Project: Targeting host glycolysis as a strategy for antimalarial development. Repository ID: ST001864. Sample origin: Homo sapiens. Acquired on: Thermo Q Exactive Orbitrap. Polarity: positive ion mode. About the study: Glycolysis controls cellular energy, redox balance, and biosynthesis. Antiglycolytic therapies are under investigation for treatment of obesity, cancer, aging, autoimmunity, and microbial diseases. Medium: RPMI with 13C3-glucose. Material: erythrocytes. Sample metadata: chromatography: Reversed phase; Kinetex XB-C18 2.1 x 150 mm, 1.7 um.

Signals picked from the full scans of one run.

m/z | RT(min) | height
156.066 | 0.08 | 5.4e4
140.996 | 0.09 | 5.5e4
371.316 | 0.09 | 5.0e4
329.005 | 0.10 | 5.3e4
103.051 | 0.10 | 5.2e4
85.041 | 0.10 | 4.4e4
201.123 | 0.12 | 5.1e4
108.914 | 0.13 | 5.2e4
184.961 | 0.13 | 5.1e4
134.060 | 0.13 | 4.9e4
100.087 | 0.14 | 5.7e4
246.910 | 0.14 | 5.0e4
74.063 | 0.15 | 7.2e4
133.086 | 0.15 | 4.8e4
211.941 | 0.20 | 4.9e4
459.172 | 0.20 | 4.8e4
151.148 | 0.20 | 4.3e4
148.097 | 0.21 | 5.1e4
147.117 | 0.21 | 4.5e4
154.131 | 0.22 | 5.2e4
195.931 | 0.22 | 4.4e4
161.133 | 0.23 | 5.1e4
75.058 | 0.23 | 4.8e4
220.118 | 0.24 | 2.4e5
129.055 | 0.24 | 7.2e4
191.082 | 0.24 | 4.7e4
85.102 | 0.26 | 5.5e4
128.971 | 0.28 | 5.2e4
115.070 | 0.29 | 4.0e4
129.055 | 0.30 | 7.1e4
327.008 | 0.30 | 5.3e4
100.014 | 0.30 | 4.7e4
329.005 | 0.31 | 5.2e4
87.064 | 0.31 | 4.8e4
170.081 | 0.31 | 4.8e4
132.984 | 0.31 | 4.4e4
192.160 | 0.32 | 5.5e4
100.014 | 0.33 | 4.4e4
261.110 | 0.36 | 5.4e4
284.961 | 0.36 | 4.5e4
127.123 | 0.38 | 5.3e4
195.994 | 0.38 | 4.5e4
324.217 | 0.42 | 7.7e4
89.941 | 0.42 | 6.4e4
152.074 | 0.42 | 5.4e4
140.996 | 0.42 | 5.2e4
421.317 | 0.42 | 4.9e4
266.233 | 0.43 | 5.3e4
247.191 | 0.43 | 5.2e4
476.199 | 0.45 | 2.6e5
129.055 | 0.45 | 7.3e4
147.117 | 0.45 | 7.2e4
189.074 | 0.45 | 6.6e4
299.295 | 0.45 | 6.2e4
204.967 | 0.45 | 6.2e4
175.075 | 0.45 | 5.2e4
157.086 | 0.45 | 5.0e4
459.172 | 0.46 | 2.6e5
519.139 | 0.46 | 1.4e5
536.166 | 0.46 | 8.0e4
239.095 | 0.46 | 6.9e4
142.967 | 0.46 | 5.0e4
533.191 | 0.47 | 1.3e5
550.218 | 0.47 | 1.2e5
297.083 | 0.48 | 3.0e5
462.147 | 0.48 | 1.6e5
299.062 | 0.48 | 1.2e5
477.200 | 0.48 | 1.1e5
369.122 | 0.48 | 8.2e4
122.032 | 0.48 | 7.1e4
221.085 | 0.48 | 7.0e4
225.061 | 0.48 | 6.8e4
151.148 | 0.48 | 6.5e4
99.092 | 0.48 | 6.0e4
181.951 | 0.48 | 6.0e4
172.133 | 0.48 | 6.0e4
281.051 | 0.48 | 5.9e4
85.102 | 0.48 | 5.4e4
224.063 | 0.49 | 8.5e4
225.043 | 0.49 | 6.2e4
248.148 | 0.49 | 4.9e4
154.131 | 0.50 | 6.5e4
131.123 | 0.50 | 6.1e4
98.962 | 0.50 | 5.8e4
237.221 | 0.50 | 5.2e4
137.071 | 0.54 | 5.9e4
159.964 | 0.55 | 7.8e4
95.061 | 0.56 | 5.5e4
227.983 | 0.56 | 4.6e4
167.082 | 0.58 | 6.1e4
100.080 | 0.59 | 7.6e4
101.097 | 0.59 | 6.4e4
128.971 | 0.59 | 5.4e4
228.232 | 0.59 | 5.3e4
129.055 | 0.60 | 7.0e4
284.961 | 0.60 | 5.6e4
144.110 | 0.60 | 5.3e4
142.967 | 0.60 | 5.2e4
90.508 | 0.60 | 5.2e4
140.996 | 0.60 | 5.0e4
115.059 | 0.61 | 5.7e4
266.233 | 0.61 | 4.5e4
349.054 | 0.63 | 5.8e4
229.907 | 0.63 | 5.6e4
116.090 | 0.63 | 5.3e4
192.160 | 0.63 | 5.0e4
126.066 | 0.65 | 5.7e4
75.058 | 0.66 | 7.3e4
118.050 | 0.66 | 5.7e4
178.950 | 0.67 | 6.0e4
102.064 | 0.67 | 5.3e4
159.102 | 0.67 | 5.1e4
175.148 | 0.68 | 2.7e5
108.081 | 0.68 | 1.8e5
207.159 | 0.68 | 1.6e5
187.148 | 0.68 | 1.4e5
258.251 | 0.68 | 9.8e4
259.206 | 0.68 | 8.4e4
122.032 | 0.68 | 5.9e4
299.062 | 0.68 | 5.8e4
179.143 | 0.68 | 5.1e4
98.962 | 0.68 | 4.9e4
173.118 | 0.68 | 4.8e4
231.211 | 0.69 | 2.3e5
239.237 | 0.69 | 1.9e5
249.221 | 0.69 | 1.3e5
217.195 | 0.69 | 7.9e4
299.295 | 0.69 | 7.7e4
218.162 | 0.69 | 7.6e4
147.117 | 0.69 | 7.3e4
161.133 | 0.69 | 7.1e4
237.221 | 0.69 | 6.6e4
153.936 | 0.69 | 6.4e4
271.263 | 0.69 | 6.3e4
144.110 | 0.69 | 5.9e4
175.076 | 0.69 | 5.7e4
122.097 | 0.69 | 5.6e4
210.157 | 0.69 | 5.5e4
136.105 | 0.69 | 5.3e4
148.097 | 0.69 | 5.2e4
170.126 | 0.69 | 5.2e4
134.060 | 0.69 | 5.2e4
85.102 | 0.69 | 5.2e4
371.316 | 0.69 | 4.4e4
203.143 | 0.70 | 6.8e4
104.043 | 0.70 | 5.8e4
208.178 | 0.70 | 5.8e4
140.115 | 0.70 | 4.6e4
129.055 | 0.71 | 8.1e4
100.084 | 0.71 | 6.9e4
191.143 | 0.71 | 6.9e4
134.105 | 0.71 | 6.9e4
152.074 | 0.71 | 6.8e4
228.233 | 0.71 | 5.4e4
533.192 | 0.71 | 5.3e4
144.139 | 0.71 | 5.0e4
108.914 | 0.73 | 5.0e4
157.086 | 0.77 | 5.3e4
142.123 | 0.77 | 4.1e4
261.110 | 0.78 | 5.7e4
87.064 | 0.79 | 5.0e4
127.123 | 0.79 | 4.4e4
185.092 | 0.82 | 5.9e4
74.063 | 0.83 | 6.8e4
91.028 | 0.83 | 5.0e4
115.059 | 0.83 | 4.9e4
178.058 | 0.83 | 4.2e4
205.097 | 0.85 | 2.3e5
139.087 | 0.85 | 5.8e4
349.054 | 0.85 | 5.6e4
175.108 | 0.85 | 4.7e4
191.082 | 0.85 | 4.6e4
133.086 | 0.85 | 4.6e4
324.217 | 0.86 | 1.2e5
159.965 | 0.86 | 7.2e4
163.965 | 0.86 | 5.9e4
247.191 | 0.86 | 4.7e4
248.148 | 0.87 | 5.4e4
181.951 | 0.88 | 6.0e4
184.970 | 0.91 | 2.5e5
207.986 | 0.91 | 2.2e5
203.007 | 0.91 | 1.8e5
94.975 | 0.91 | 1.7e5
156.975 | 0.91 | 1.3e5
227.945 | 0.91 | 1.3e5
112.986 | 0.91 | 8.0e4
99.981 | 0.92 | 2.0e5
252.884 | 0.92 | 1.2e5
79.027 | 0.92 | 1.0e5
254.881 | 0.92 | 9.7e4
182.033 | 0.93 | 2.5e5
221.942 | 0.93 | 2.0e5
223.939 | 0.93 | 1.8e5
244.958 | 0.93 | 1.8e5
246.955 | 0.93 | 1.6e5
145.035 | 0.93 | 1.3e5
101.978 | 0.93 | 1.0e5
121.986 | 0.93 | 7.8e4
251.829 | 0.94 | 1.7e5
89.524 | 0.94 | 1.7e5
252.163 | 0.94 | 1.6e5
233.968 | 0.94 | 1.5e5
203.077 | 0.94 | 9.8e4
208.955 | 0.94 | 9.7e4
191.044 | 0.94 | 9.2e4
273.167 | 0.94 | 8.5e4
163.045 | 0.94 | 7.6e4
171.099 | 0.95 | 3.5e5
231.971 | 0.95 | 2.5e5
188.023 | 0.95 | 2.1e5
82.946 | 0.95 | 2.0e5
217.105 | 0.95 | 1.5e5
215.126 | 0.95 | 1.3e5
180.904 | 0.95 | 1.3e5
254.987 | 0.95 | 1.2e5
170.855 | 0.95 | 1.0e5
269.173 | 0.95 | 8.0e4
158.165 | 0.96 | 2.4e5
213.146 | 0.96 | 2.1e5
74.532 | 0.96 | 1.3e5
112.539 | 0.96 | 1.2e5
142.035 | 0.96 | 9.5e4
72.029 | 0.97 | 3.8e5
94.548 | 0.97 | 2.8e5
254.816 | 0.97 | 2.6e5
256.813 | 0.97 | 2.2e5
196.878 | 0.97 | 1.6e5
85.089 | 0.97 | 1.5e5
238.842 | 0.97 | 1.4e5
84.039 | 0.97 | 1.3e5
243.001 | 0.97 | 1.2e5
71.532 | 0.97 | 1.1e5
93.603 | 0.97 | 1.0e5
223.989 | 0.97 | 9.4e4
137.012 | 0.97 | 8.6e4
117.074 | 0.97 | 8.6e4
217.047 | 0.97 | 7.2e4
71.530 | 0.98 | 3.4e5
132.999 | 0.98 | 3.1e5
116.891 | 0.98 | 2.5e5
218.984 | 0.98 | 2.4e5
156.014 | 0.98 | 2.3e5
278.890 | 0.98 | 2.1e5
80.035 | 0.98 | 2.1e5
168.445 | 0.98 | 1.9e5
77.009 | 0.98 | 1.8e5
68.983 | 0.98 | 1.3e5
243.997 | 0.98 | 1.3e5
240.839 | 0.98 | 1.1e5
310.837 | 0.98 | 1.1e5
74.033 | 0.98 | 1.1e5
262.915 | 0.98 | 1.0e5
265.016 | 0.98 | 1.0e5
174.025 | 0.98 | 9.8e4
159.149 | 0.98 | 9.6e4
296.861 | 0.98 | 9.5e4
245.234 | 0.98 | 8.5e4
249.146 | 0.98 | 6.6e4
169.046 | 1.00 | 2.2e5
220.931 | 1.00 | 1.9e5
294.863 | 1.00 | 1.6e5
268.960 | 1.00 | 1.5e5
201.072 | 1.00 | 1.5e5
318.938 | 1.00 | 1.4e5
430.839 | 1.00 | 1.3e5
362.851 | 1.00 | 1.3e5
446.813 | 1.00 | 1.2e5
280.887 | 1.00 | 1.2e5
334.911 | 1.00 | 1.1e5
414.865 | 1.00 | 1.0e5
204.221 | 1.00 | 9.7e4
91.543 | 1.01 | 3.7e5
99.532 | 1.01 | 2.8e5
238.903 | 1.01 | 1.4e5
340.932 | 1.01 | 1.4e5
346.877 | 1.01 | 1.3e5
223.054 | 1.01 | 1.2e5
514.801 | 1.01 | 8.4e4
216.923 | 1.02 | 1.8e5
440.868 | 1.03 | 3.5e5
356.906 | 1.03 | 3.2e5
424.893 | 1.03 | 2.6e5
524.830 | 1.03 | 2.2e5
508.855 | 1.03 | 2.1e5
592.817 | 1.03 | 1.8e5
123.595 | 1.03 | 1.5e5
122.072 | 1.03 | 1.3e5
458.839 | 1.03 | 1.1e5
374.877 | 1.03 | 1.1e5
442.865 | 1.03 | 9.5e4
285.100 | 1.03 | 9.4e4
212.852 | 1.03 | 8.3e4
456.842 | 1.04 | 3.5e5
245.079 | 1.04 | 2.9e5
388.854 | 1.04 | 2.7e5
169.095 | 1.04 | 1.8e5
472.816 | 1.04 | 1.8e5
138.032 | 1.04 | 1.5e5
660.804 | 1.04 | 1.2e5
540.804 | 1.04 | 1.2e5
576.843 | 1.04 | 1.2e5
492.881 | 1.04 | 1.2e5
229.084 | 1.04 | 1.1e5
676.778 | 1.04 | 1.1e5
692.751 | 1.04 | 8.2e4
536.795 | 1.05 | 3.7e5
620.756 | 1.05 | 3.4e5
470.805 | 1.05 | 3.4e5
234.894 | 1.05 | 2.9e5
268.840 | 1.05 | 2.9e5
604.782 | 1.05 | 2.8e5
520.821 | 1.05 | 2.4e5
386.843 | 1.05 | 2.2e5
538.792 | 1.05 | 2.1e5
690.741 | 1.05 | 2.1e5
454.830 | 1.05 | 2.0e5
672.769 | 1.05 | 2.0e5
368.872 | 1.05 | 1.9e5
436.859 | 1.05 | 1.7e5
758.728 | 1.05 | 1.6e5
606.780 | 1.05 | 1.5e5
852.719 | 1.05 | 1.3e5
336.843 | 1.05 | 1.3e5
608.792 | 1.05 | 1.3e5
806.650 | 1.05 | 1.3e5
684.796 | 1.05 | 1.2e5
261.023 | 1.05 | 1.2e5
313.036 | 1.05 | 1.1e5
764.670 | 1.05 | 1.0e5
674.766 | 1.05 | 1.0e5
334.829 | 1.05 | 9.4e4
474.752 | 1.05 | 8.1e4
252.866 | 1.05 | 8.1e4
155.079 | 1.06 | 3.9e5
552.769 | 1.06 | 3.7e5
486.778 | 1.06 | 3.6e5
568.742 | 1.06 | 3.3e5
636.730 | 1.06 | 3.1e5
704.717 | 1.06 | 3.1e5
418.791 | 1.06 | 3.1e5
514.876 | 1.06 | 3.1e5
344.984 | 1.06 | 3.0e5
688.743 | 1.06 | 3.0e5
207.051 | 1.06 | 3.0e5
850.720 | 1.06 | 2.8e5
402.817 | 1.06 | 2.8e5
329.010 | 1.06 | 2.6e5
750.785 | 1.06 | 2.6e5
502.752 | 1.06 | 2.6e5
251.031 | 1.06 | 2.6e5
278.869 | 1.06 | 2.6e5
554.766 | 1.06 | 2.5e5
664.731 | 1.06 | 2.5e5
772.704 | 1.06 | 2.5e5
528.756 | 1.06 | 2.5e5
720.691 | 1.06 | 2.4e5
756.730 | 1.06 | 2.4e5
834.747 | 1.06 | 2.3e5
483.076 | 1.06 | 2.3e5
638.728 | 1.06 | 2.3e5
622.754 | 1.06 | 2.3e5
678.707 | 1.06 | 2.2e5
700.770 | 1.06 | 2.2e5
666.824 | 1.06 | 2.2e5
800.706 | 1.06 | 2.2e5
784.732 | 1.06 | 2.1e5
774.702 | 1.06 | 2.1e5
219.083 | 1.06 | 2.0e5
840.691 | 1.06 | 1.9e5
788.678 | 1.06 | 1.9e5
362.926 | 1.06 | 1.8e5
294.844 | 1.06 | 1.8e5
790.677 | 1.06 | 1.8e5
740.756 | 1.06 | 1.7e5
722.689 | 1.06 | 1.7e5
856.665 | 1.06 | 1.7e5
588.808 | 1.06 | 1.5e5
768.758 | 1.06 | 1.5e5
434.765 | 1.06 | 1.4e5
584.716 | 1.06 | 1.4e5
858.664 | 1.06 | 1.4e5
654.702 | 1.06 | 1.4e5
316.858 | 1.06 | 1.4e5
734.811 | 1.06 | 1.4e5
824.717 | 1.06 | 1.4e5
176.936 | 1.06 | 1.4e5
842.690 | 1.06 | 1.3e5
516.729 | 1.06 | 1.3e5
582.863 | 1.06 | 1.3e5
348.806 | 1.06 | 1.3e5
868.694 | 1.06 | 1.2e5
532.848 | 1.06 | 1.2e5
586.714 | 1.06 | 1.2e5
832.656 | 1.06 | 1.2e5
276.997 | 1.06 | 1.1e5
884.668 | 1.06 | 1.1e5
150.977 | 1.06 | 1.1e5
480.959 | 1.06 | 1.0e5
814.682 | 1.07 | 3.2e5
216.015 | 1.07 | 3.1e5
